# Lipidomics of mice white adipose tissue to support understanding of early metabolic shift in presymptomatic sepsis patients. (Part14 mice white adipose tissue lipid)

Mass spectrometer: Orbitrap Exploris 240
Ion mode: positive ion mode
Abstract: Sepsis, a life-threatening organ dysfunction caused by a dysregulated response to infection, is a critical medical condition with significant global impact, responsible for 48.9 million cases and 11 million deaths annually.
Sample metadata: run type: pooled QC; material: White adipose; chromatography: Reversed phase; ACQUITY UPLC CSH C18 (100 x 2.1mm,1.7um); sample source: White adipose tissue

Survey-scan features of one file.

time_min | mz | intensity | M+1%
7.54 | 913.198 | 2.4e6 | 83
7.54 | 893.256 | 1.9e6 | -
7.54 | 1062.228 | 1.6e6 | -
7.54 | 727.143 | 8.8e5 | -
7.55 | 812.545 | 3.8e6 | 56
7.55 | 720.553 | 1.2e6 | 46
7.55 | 729.122 | 6.4e5 | -
7.56 | 822.171 | 1.6e6 | -
7.56 | 820.585 | 8.3e5 | -
7.56 | 831.659 | 8.2e5 | -
7.56 | 770.569 | 7.8e5 | -
7.56 | 857.128 | 7.7e5 | -
7.57 | 1060.236 | 1.4e6 | 78
7.57 | 690.215 | 1.1e6 | -
7.58 | 796.525 | 2.1e6 | 38
7.58 | 843.525 | 6.9e5 | -
7.59 | 780.551 | 6.8e6 | 58
7.59 | 766.575 | 1.1e6 | 52
7.60 | 987.219 | 1.8e6 | 83
7.60 | 986.219 | 1.7e6 | -
7.62 | 203.086 | 1.5e6 | -
7.62 | 842.522 | 1.2e6 | -
7.62 | 660.496 | 7.4e5 | -
7.63 | 652.551 | 1.5e6 | 45
7.63 | 792.583 | 1.4e6 | 30
7.63 | 712.204 | 1.3e6 | -
7.63 | 713.201 | 1.0e6 | 47
7.64 | 802.247 | 2.8e6 | -
7.64 | 686.182 | 2.1e6 | -
7.64 | 725.165 | 1.8e6 | 73
7.64 | 579.106 | 1.1e6 | 59
7.64 | 563.075 | 7.5e5 | 38
7.64 | 651.146 | 7.0e5 | -
7.65 | 832.295 | 3.6e6 | 60
7.65 | 862.287 | 2.8e6 | 82
7.65 | 758.223 | 2.6e6 | 74
7.65 | 803.249 | 2.4e6 | -
7.65 | 790.248 | 1.8e6 | 80
7.65 | 711.204 | 1.8e6 | -
7.65 | 758.499 | 1.5e6 | -
7.65 | 687.183 | 1.5e6 | 60
7.65 | 835.605 | 8.8e5 | -
7.65 | 778.138 | 7.5e5 | -
7.65 | 838.560 | 7.2e5 | 69
7.65 | 674.152 | 7.1e5 | 61
7.65 | 742.110 | 6.9e5 | -
7.67 | 736.584 | 2.0e6 | 54
7.67 | 650.536 | 1.3e6 | 44
7.69 | 667.177 | 1.9e6 | 66
7.69 | 690.507 | 1.5e6 | 49
7.69 | 984.236 | 8.7e5 | 78
7.69 | 655.492 | 6.7e5 | 52
7.75 | 710.512 | 1.7e6 | 47
7.75 | 1000.268 | 1.4e6 | -
7.75 | 580.494 | 1.0e6 | -
7.77 | 1002.267 | 1.4e6 | 56
7.78 | 429.373 | 5.0e6 | -
7.78 | 688.217 | 2.7e6 | -
7.78 | 906.314 | 1.2e6 | -
7.78 | 1074.287 | 1.1e6 | 88
7.79 | 430.380 | 6.2e6 | 26
7.79 | 700.153 | 1.9e6 | -
7.80 | 743.283 | 1.8e6 | -
7.80 | 721.163 | 1.4e6 | 65
7.81 | 690.543 | 3.6e6 | 47
7.81 | 742.283 | 2.3e6 | -
7.81 | 907.315 | 1.0e6 | -
7.81 | 717.591 | 7.6e5 | -
7.82 | 593.158 | 4.4e6 | 53
7.82 | 445.120 | 3.1e6 | -
7.82 | 834.600 | 1.9e6 | -
7.82 | 714.251 | 1.5e6 | 67
7.82 | 689.217 | 1.3e6 | -
7.82 | 680.583 | 1.1e6 | 47
7.82 | 447.118 | 7.7e5 | -
7.82 | 878.243 | 6.7e5 | 66
7.82 | 822.541 | 6.3e5 | 36
7.82 | 762.504 | 6.2e5 | -
7.83 | 880.261 | 8.6e6 | 76
7.83 | 908.293 | 5.5e6 | 85
7.83 | 806.568 | 2.6e6 | 66
7.83 | 788.543 | 2.4e6 | 54
7.83 | 940.228 | 2.2e6 | 95
7.83 | 820.586 | 9.0e5 | 56
7.83 | 373.098 | 9.0e5 | 29
7.83 | 727.245 | 7.8e5 | -
7.84 | 912.197 | 4.4e6 | 84
7.84 | 894.277 | 4.1e6 | 74
7.84 | 968.258 | 2.4e6 | 88
7.84 | 652.551 | 1.9e6 | 47
7.84 | 873.159 | 1.8e6 | 85
7.84 | 857.184 | 1.6e6 | 84
7.84 | 818.195 | 1.3e6 | 65
7.84 | 452.363 | 1.2e6 | 36
7.84 | 708.613 | 1.1e6 | 64
7.84 | 917.150 | 6.3e5 | 79
7.85 | 817.191 | 1.5e6 | -
7.85 | 835.605 | 1.1e6 | 25
7.85 | 657.506 | 8.7e5 | 55
7.85 | 954.242 | 8.5e5 | 86
